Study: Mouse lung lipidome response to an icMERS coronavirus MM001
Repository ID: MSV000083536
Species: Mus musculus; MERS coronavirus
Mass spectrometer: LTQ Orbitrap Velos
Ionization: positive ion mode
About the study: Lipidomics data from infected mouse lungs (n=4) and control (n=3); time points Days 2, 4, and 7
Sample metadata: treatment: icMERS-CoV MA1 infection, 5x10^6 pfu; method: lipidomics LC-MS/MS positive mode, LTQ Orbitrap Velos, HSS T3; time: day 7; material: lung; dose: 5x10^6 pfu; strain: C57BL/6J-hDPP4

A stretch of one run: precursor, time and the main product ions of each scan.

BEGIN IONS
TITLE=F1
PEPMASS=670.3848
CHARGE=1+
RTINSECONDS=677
532.554 7
576.754 7
599.556 19
607.368 14
608.278 9
610.557 8
612.635 11
614.338 10
622.343 7
623.385 9
625.617 10
630.767 100
634.471 7
635.476 11
638.104 9
648.119 8
652.498 38
653.390 67
657.835 8
658.908 7
661.847 60
662.691 18
END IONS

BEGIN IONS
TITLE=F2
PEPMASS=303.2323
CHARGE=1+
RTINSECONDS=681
201.181 12
221.134 4
233.192 5
243.228 6
257.228 7
267.223 36
285.245 100
END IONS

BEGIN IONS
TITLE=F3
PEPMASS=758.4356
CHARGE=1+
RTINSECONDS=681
116.071 10
133.086 17
149.045 13
184.073 100
193.966 8
221.085 11
241.982 7
281.051 23
299.063 35
341.019 13
355.069 22
359.028 33
415.031 13
419.468 7
430.446 6
446.482 8
457.165 7
625.040 7
END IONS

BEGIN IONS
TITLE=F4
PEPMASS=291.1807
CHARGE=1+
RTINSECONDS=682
163.110 5
179.065 20
207.203 5
221.163 5
235.158 100
247.225 5
273.218 17
END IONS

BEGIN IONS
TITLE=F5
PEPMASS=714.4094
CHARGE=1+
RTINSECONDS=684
342.220 22
355.275 17
454.214 17
493.400 16
562.554 17
612.827 14
634.621 100
636.918 11
651.565 12
654.582 13
666.960 49
667.675 35
669.629 15
674.909 45
678.389 22
679.470 21
680.394 15
694.786 14
696.514 65
697.531 79
705.690 33
706.879 13
END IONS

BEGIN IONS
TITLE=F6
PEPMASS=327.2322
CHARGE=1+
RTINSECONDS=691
133.031 6
135.081 4
175.126 5
199.152 11
205.185 7
213.220 13
225.124 6
239.235 5
243.193 4
253.262 5
257.226 5
267.280 20
271.202 5
285.212 8
291.298 30
299.304 7
309.293 100
END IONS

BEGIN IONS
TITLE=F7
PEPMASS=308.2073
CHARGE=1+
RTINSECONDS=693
98.044 4
123.053 5
168.123 4
191.211 7
207.089 70
208.097 6
223.022 8
224.116 22
225.152 8
226.052 9
232.233 8
248.051 5
252.151 9
263.248 5
266.168 5
270.879 7
272.273 19
277.159 12
280.242 6
290.208 100
291.214 42
299.757 7
END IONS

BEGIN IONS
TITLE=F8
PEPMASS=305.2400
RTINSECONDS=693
183.144 5
201.212 5
202.166 5
203.223 8
235.275 6
259.296 9
269.286 29
273.278 7
285.306 8
286.300 6
287.305 100
END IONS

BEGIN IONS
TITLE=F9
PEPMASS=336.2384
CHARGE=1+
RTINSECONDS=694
168.029 7
235.120 7
252.264 4
280.197 4
291.220 65
300.348 6
318.287 100
319.308 11
END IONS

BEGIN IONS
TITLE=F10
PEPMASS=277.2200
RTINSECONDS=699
121.099 15
132.160 13
135.086 31
137.069 12
146.121 38
149.119 55
155.124 32
161.112 11
163.126 18
165.029 20
179.158 82
181.174 10
203.100 11
207.139 18
217.208 14
219.139 22
221.133 73
231.223 22
235.239 11
241.220 31
249.228 10
259.227 100
END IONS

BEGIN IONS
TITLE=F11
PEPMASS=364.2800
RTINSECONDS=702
99.127 6
123.135 7
149.163 6
169.101 4
210.224 7
247.096 9
248.141 16
253.143 20
265.244 4
266.266 7
287.273 5
290.270 5
291.313 6
301.219 14
303.354 6
304.324 8
318.331 5
319.281 53
329.339 12
345.355 9
346.284 95
347.298 100
END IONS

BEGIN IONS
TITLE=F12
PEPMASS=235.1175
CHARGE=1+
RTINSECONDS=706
113.093 7
118.129 100
118.881 4
121.136 7
135.128 5
137.112 5
149.083 10
151.165 16
161.148 5
165.182 16
167.092 7
179.133 17
189.227 11
191.205 5
207.256 9
217.236 86
218.247 4
END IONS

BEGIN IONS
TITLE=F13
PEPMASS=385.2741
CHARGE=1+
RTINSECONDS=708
91.054 91
93.070 100
95.086 65
97.065 21
105.070 79
107.086 60
109.065 23
109.101 22
117.070 46
119.086 74
121.101 38
129.070 23
131.086 65
133.101 50
143.085 17
145.101 42
147.117 28
157.102 18
159.117 29
161.132 15
173.132 17
385.270 76
END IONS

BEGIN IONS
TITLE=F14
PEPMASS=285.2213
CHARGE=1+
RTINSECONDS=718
169.144 4
171.208 7
183.100 10
197.210 5
201.155 28
211.240 4
215.186 10
241.223 15
267.264 100
END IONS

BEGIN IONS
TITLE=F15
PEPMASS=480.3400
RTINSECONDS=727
102.068 12
121.065 7
124.081 5
131.070 7
133.086 100
147.080 22
167.994 5
173.096 6
177.112 23
184.073 26
191.107 16
195.122 5
235.132 7
239.148 11
273.222 4
283.174 7
END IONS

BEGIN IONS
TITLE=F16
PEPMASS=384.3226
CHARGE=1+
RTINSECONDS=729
169.105 13
170.130 5
271.261 100
366.334 22
END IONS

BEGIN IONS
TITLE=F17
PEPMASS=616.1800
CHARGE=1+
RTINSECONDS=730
503.485 18
511.390 19
529.430 18
573.524 29
597.628 25
598.586 100
599.562 56
607.830 22
610.056 33
END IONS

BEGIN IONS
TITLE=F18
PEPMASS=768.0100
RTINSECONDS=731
331.103 4
353.140 4
696.234 11
714.965 5
736.985 5
750.730 4
759.037 100
759.683 19
END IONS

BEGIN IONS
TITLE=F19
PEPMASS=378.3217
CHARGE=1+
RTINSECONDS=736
145.164 22
289.239 30
361.378 100
END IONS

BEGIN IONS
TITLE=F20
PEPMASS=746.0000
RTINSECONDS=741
90.063 9
102.068 9
117.091 8
121.065 15
124.081 6
131.070 16
133.086 100
134.089 15
147.080 9
165.091 12
175.097 10
177.112 30
178.115 5
221.138 5
247.206 21
248.210 8
291.232 24
292.236 15
END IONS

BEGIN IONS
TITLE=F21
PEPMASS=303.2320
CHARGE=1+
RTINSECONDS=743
187.134 4
201.143 12
215.194 4
219.160 5
233.183 5
243.248 4
247.187 5
257.277 10
267.224 34
285.257 100
END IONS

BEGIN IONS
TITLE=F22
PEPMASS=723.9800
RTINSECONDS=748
90.063 10
102.068 8
113.060 4
117.091 8
121.065 17
131.070 14
133.086 100
134.089 17
147.081 9
149.096 4
165.091 11
175.097 10
177.112 34
178.115 6
199.125 5
221.139 6
247.206 24
248.208 9
291.232 27
292.235 17
END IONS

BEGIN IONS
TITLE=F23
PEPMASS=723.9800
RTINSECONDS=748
651.765 12
714.847 100
715.657 14
END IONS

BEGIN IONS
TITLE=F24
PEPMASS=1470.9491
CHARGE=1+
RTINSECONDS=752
91.054 4
113.060 9
115.076 4
117.091 10
121.065 22
131.070 16
133.086 100
135.080 6
147.080 18
149.096 13
163.112 9
165.091 9
175.096 6
177.112 15
191.106 4
193.122 5
247.206 73
273.220 8
289.252 5
291.232 50
1295.573 4
END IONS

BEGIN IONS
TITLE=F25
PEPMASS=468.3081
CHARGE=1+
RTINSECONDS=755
184.095 100
450.411 92
END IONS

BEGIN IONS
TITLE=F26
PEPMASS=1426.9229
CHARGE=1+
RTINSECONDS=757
91.054 6
113.059 7
117.091 10
121.065 20
131.070 14
133.086 100
135.081 10
147.080 19
149.096 12
163.111 10
165.091 9
175.096 7
177.112 18
191.106 4
193.124 4
247.206 70
273.220 6
289.253 4
291.232 54
1295.622 6
END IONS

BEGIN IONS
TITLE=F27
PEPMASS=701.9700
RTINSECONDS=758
90.063 7
102.068 8
117.091 5
121.065 16
131.070 16
133.086 100
134.089 17
147.081 6
165.091 11
175.096 11
177.112 31
178.115 7
221.138 6
247.205 20
248.209 10
273.220 5
291.232 25
292.236 14
381.171 7
END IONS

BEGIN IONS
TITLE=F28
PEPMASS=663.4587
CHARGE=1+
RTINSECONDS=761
101.060 10
102.884 7
121.065 12
124.081 7
125.866 6
131.070 8
133.086 63
138.083 6
149.098 7
161.949 7
177.112 12
229.141 6
247.205 9
261.150 6
308.284 6
439.201 12
495.266 100
519.296 6
551.327 76
607.391 19
625.819 7
663.466 22
END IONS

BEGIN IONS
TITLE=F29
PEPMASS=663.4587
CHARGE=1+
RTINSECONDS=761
273.795 9
291.178 9
330.832 7
352.957 8
373.449 5
402.912 5
446.405 5
531.986 14
540.532 5
551.497 20
570.407 6
571.123 7
607.489 100
608.132 9
616.328 39
627.589 8
628.949 11
643.842 5
645.556 29
646.442 12
654.731 7
655.553 9
END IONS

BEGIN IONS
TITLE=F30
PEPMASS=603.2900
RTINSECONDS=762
203.202 5
269.266 72
287.258 61
317.110 22
335.151 11
343.284 6
361.318 100
441.293 15
585.369 48
594.673 6
END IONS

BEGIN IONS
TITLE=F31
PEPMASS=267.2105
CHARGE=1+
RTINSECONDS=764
141.165 9
155.140 6
157.121 4
169.124 25
183.175 100
185.225 9
197.159 52
199.171 18
211.178 27
225.249 19
231.267 6
239.246 6
249.248 22
END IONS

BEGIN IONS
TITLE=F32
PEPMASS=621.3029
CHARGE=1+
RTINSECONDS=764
269.243 6
287.268 7
335.198 5
361.260 36
573.105 27
573.837 12
603.399 100
604.425 6
613.151 11
615.324 11
END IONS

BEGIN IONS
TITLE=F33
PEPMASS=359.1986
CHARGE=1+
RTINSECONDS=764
121.065 8
149.060 5
195.137 9
341.179 100
END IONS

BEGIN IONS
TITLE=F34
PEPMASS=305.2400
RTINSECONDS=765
149.151 5
177.201 5
201.252 5
202.217 8
203.212 9
207.244 4
221.206 8
223.238 4
234.045 4
235.204 11
245.263 4
249.216 9
259.234 7
267.261 7
269.286 27
285.251 10
286.332 12
287.277 100
END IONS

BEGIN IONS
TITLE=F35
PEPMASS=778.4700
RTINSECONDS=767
90.063 7
117.091 9
121.065 15
131.071 14
133.086 100
134.090 14
147.081 11
149.096 7
165.091 10
175.097 9
177.112 28
178.116 5
221.138 5
247.206 39
248.209 16
273.222 4
291.232 30
292.235 12
END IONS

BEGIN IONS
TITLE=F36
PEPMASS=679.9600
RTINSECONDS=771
90.063 12
102.068 15
117.091 6
121.065 32
122.069 6
131.070 10
133.086 100
134.089 19
147.080 11
148.084 5
149.097 4
165.091 12
177.112 19
178.115 4
193.122 4
247.206 40
248.209 15
274.229 5
291.232 26
292.236 15
END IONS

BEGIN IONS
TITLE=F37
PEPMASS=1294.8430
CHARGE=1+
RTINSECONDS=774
113.060 7
117.091 12
121.065 17
131.070 15
133.086 100
135.081 7
147.080 20
149.096 9
163.112 9
165.091 10
175.097 10
177.112 15
193.122 5
247.206 61
261.220 5
273.220 6
291.232 53
END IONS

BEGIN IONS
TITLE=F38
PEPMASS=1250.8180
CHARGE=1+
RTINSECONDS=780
113.060 5
117.091 11
121.065 19
131.070 13
133.086 100
135.080 6
147.080 20
149.096 7
159.103 5
163.112 8
165.091 11
175.097 7
177.112 17
193.121 6
247.206 72
273.221 8
289.253 4
291.232 53
1233.459 4
END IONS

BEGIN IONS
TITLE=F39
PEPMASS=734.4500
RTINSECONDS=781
90.063 9
117.091 8
121.065 17
131.070 16
133.086 100
134.089 11
147.080 11
149.096 5
165.091 12
175.097 8
177.112 24
184.073 14
247.206 38
248.208 14
273.220 6
291.232 32
292.235 17
END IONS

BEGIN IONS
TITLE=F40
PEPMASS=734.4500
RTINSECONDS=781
662.145 13
703.265 6
725.252 100
726.107 10
END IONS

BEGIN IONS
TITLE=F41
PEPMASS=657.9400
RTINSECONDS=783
90.063 11
102.068 8
117.091 6
121.065 19
122.068 8
131.070 11
133.086 100
134.089 22
147.080 11
149.096 5
165.091 12
175.096 9
177.112 30
178.115 8
191.106 4
209.117 7
221.138 6
247.206 24
248.209 17
273.220 4
291.232 28
292.235 18
END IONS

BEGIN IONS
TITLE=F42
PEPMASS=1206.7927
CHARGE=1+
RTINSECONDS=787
113.060 4
117.091 9
121.065 19
131.070 13
133.086 100
135.080 5
147.080 16
149.095 8
163.111 9
165.091 13
175.096 10
177.112 14
191.107 5
193.123 4
247.205 67
261.221 5
273.221 7
291.232 54
END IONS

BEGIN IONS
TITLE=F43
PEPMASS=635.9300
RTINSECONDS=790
90.063 7
102.067 8
117.091 10
121.065 19
131.070 11
133.086 100
134.089 18
147.080 7
165.091 15
175.097 7
177.112 29
178.115 6
221.139 5
247.206 16
248.208 10
291.232 24
292.235 15
293.235 6
END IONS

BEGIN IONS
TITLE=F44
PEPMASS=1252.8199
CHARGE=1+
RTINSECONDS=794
90.063 15
113.060 5
117.091 10
121.065 16
131.070 13
133.086 100
134.089 18
135.080 6
147.080 18
148.084 6
149.096 11
163.112 7
165.090 6
175.096 8
177.112 15
247.206 54
248.209 32
249.211 5
273.222 6
291.232 39
292.235 24
293.238 6
END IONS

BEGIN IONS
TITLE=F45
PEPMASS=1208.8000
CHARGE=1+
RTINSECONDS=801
90.063 14
113.060 5
115.076 6
117.091 11
121.065 20
131.070 15
133.086 100
134.089 17
135.081 6
147.081 14
149.096 8
163.111 7
165.090 8
175.095 8
177.112 12
247.206 53
248.209 30
249.209 5
273.219 7
291.232 40
292.235 26
293.239 8
END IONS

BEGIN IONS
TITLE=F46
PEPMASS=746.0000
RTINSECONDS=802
90.063 9
102.068 6
117.091 9
121.065 15
124.080 5
131.070 13
133.086 100
134.089 15
147.080 10
165.091 11
175.097 8
177.112 26
178.115 4
191.107 4
221.138 6
247.206 19
248.209 10
291.232 28
292.235 12
END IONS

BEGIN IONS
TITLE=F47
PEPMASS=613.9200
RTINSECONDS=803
90.063 10
102.067 8
117.091 6
121.065 20
122.068 5
131.070 16
133.086 100
134.089 17
147.080 11
165.091 15
175.097 11
177.112 40
178.115 9
209.118 5
221.138 8
247.206 23
248.208 12
291.232 24
292.235 13
END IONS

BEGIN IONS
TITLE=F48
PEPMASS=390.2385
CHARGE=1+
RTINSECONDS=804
223.185 4
306.287 100
307.290 18
362.304 5
END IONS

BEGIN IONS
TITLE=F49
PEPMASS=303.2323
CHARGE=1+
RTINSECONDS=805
189.226 4
201.189 12
215.106 6
219.166 5
233.189 5
243.261 4
247.193 4
257.195 10
267.220 28
285.272 100
END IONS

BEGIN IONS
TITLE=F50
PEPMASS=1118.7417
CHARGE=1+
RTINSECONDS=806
113.060 5
115.075 5
117.091 6
121.065 20
131.070 14
133.086 100
135.080 8
147.080 22
149.096 10
163.111 8
165.091 11
175.096 9
177.112 15
191.104 5
247.206 68
291.232 68
END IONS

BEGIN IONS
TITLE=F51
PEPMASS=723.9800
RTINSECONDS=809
90.063 9
102.068 7
117.091 8
121.065 17
124.080 5
131.070 15
133.086 100
134.089 14
147.081 9
149.096 5
165.091 12
175.097 9
177.112 29
178.115 9
209.118 4
221.138 6
247.206 20
248.209 9
273.222 4
291.232 24
292.235 13
END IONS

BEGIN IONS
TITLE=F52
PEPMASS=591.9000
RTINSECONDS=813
90.063 8
102.068 5
117.091 5
121.065 24
122.069 5
131.070 8
133.086 100
134.090 20
147.080 10
165.092 17
175.096 10
177.112 26
178.115 9
209.118 5
221.138 7
247.206 16
248.208 12
291.232 22
292.237 16
405.173 4
430.840 4
END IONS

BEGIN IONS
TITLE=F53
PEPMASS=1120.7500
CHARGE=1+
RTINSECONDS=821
90.063 15
113.060 4
117.091 10
121.065 20
131.070 13
133.086 100
134.090 22
147.080 17
148.083 4
149.096 11
163.111 5
165.091 6
175.097 6
177.112 15
247.206 47
248.209 30
249.210 6
273.221 5
291.232 38
292.236 24
293.238 12
END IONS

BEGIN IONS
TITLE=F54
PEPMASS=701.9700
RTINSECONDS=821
90.063 7
102.068 9
117.091 7
121.065 13
124.080 4
131.070 14
133.086 100
134.089 16
147.080 7
165.091 10
175.096 8
177.112 29
178.115 5
209.117 5
221.138 5
247.205 21
248.209 10
291.232 22
292.235 14
END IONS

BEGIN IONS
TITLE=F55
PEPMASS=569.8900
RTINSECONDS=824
90.063 13
102.067 9
121.065 27
122.068 6
124.080 5
131.070 16
133.086 100
134.089 17
147.080 9
165.091 22
175.096 7
177.112 29
178.115 9
207.997 9
209.118 11
221.139 6
247.205 21
248.209 14
291.232 25
292.235 17
293.237 7
483.250 4
END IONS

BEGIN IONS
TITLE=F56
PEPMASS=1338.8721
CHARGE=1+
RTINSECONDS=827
90.063 7
113.060 7
117.091 9
121.065 20
131.070 11
133.086 100
134.089 11
135.080 9
147.081 22
149.097 11
163.111 7
165.090 9
175.096 6
177.112 15
247.206 58
248.209 14
273.220 8
291.232 35
292.236 15
1285.709 6
1297.369 27
1297.857 6
END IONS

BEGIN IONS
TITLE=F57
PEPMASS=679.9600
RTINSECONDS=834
90.063 15
102.068 7
117.092 6
121.065 36
122.068 8
131.070 11
133.086 100
134.089 21
147.080 16
148.083 5
149.096 7
165.091 14
166.094 4
177.112 27
193.121 5
247.206 32
248.208 12
249.210 5
291.233 22
292.235 11
END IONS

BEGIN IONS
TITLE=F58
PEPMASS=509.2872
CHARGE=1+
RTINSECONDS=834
337.401 41
355.270 10
383.351 13
389.329 5
407.279 6
415.699 84
416.456 100
417.307 46
437.745 11
449.447 9
450.360 9
451.397 18
456.393 5
457.366 7
465.492 6
473.401 20
491.385 70
492.323 18
500.750 45
501.496 5
504.084 5
509.282 41
END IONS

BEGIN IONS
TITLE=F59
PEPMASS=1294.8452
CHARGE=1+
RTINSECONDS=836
91.054 5
113.059 5
117.091 13
119.050 5
119.086 5
121.065 27
131.070 16
133.086 100
135.081 12
147.080 18
149.096 11
163.112 7
165.091 11
175.096 9
177.112 16
191.108 5
193.123 6
209.118 4
247.206 71
273.222 6
291.232 53
END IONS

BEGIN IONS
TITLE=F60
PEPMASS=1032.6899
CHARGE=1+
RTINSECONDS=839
90.063 12
117.091 7
121.065 17
122.068 4
131.070 12
133.086 100
134.089 19
147.080 13
148.084 5
149.096 9
165.091 8
175.097 6
177.112 13
178.116 5
247.206 47
248.209 29
249.212 5
273.220 4
291.232 39
292.235 27
293.238 8
END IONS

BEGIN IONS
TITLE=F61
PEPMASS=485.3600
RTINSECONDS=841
102.068 13
124.081 6
131.070 4
133.086 100
155.099 9
177.112 40
199.125 10
221.138 12
END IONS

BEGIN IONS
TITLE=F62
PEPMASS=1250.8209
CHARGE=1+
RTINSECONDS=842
113.060 6
117.091 8
121.065 20
131.070 12
133.086 100
135.080 13
147.080 21
149.096 12
163.112 7
165.091 11
175.097 6
177.112 16
209.116 4
247.206 59
273.222 7
291.232 48
1233.573 7
END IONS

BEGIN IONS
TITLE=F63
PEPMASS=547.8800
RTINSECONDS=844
90.063 11
91.054 6
93.070 8
102.067 11
117.091 7
121.065 60
122.068 10
131.070 10
133.086 100
134.089 24
147.080 15
148.083 5
149.098 5
165.091 24
166.094 7
177.112 27
178.115 13
209.118 5
247.206 31
248.208 18
291.232 20
292.235 12
END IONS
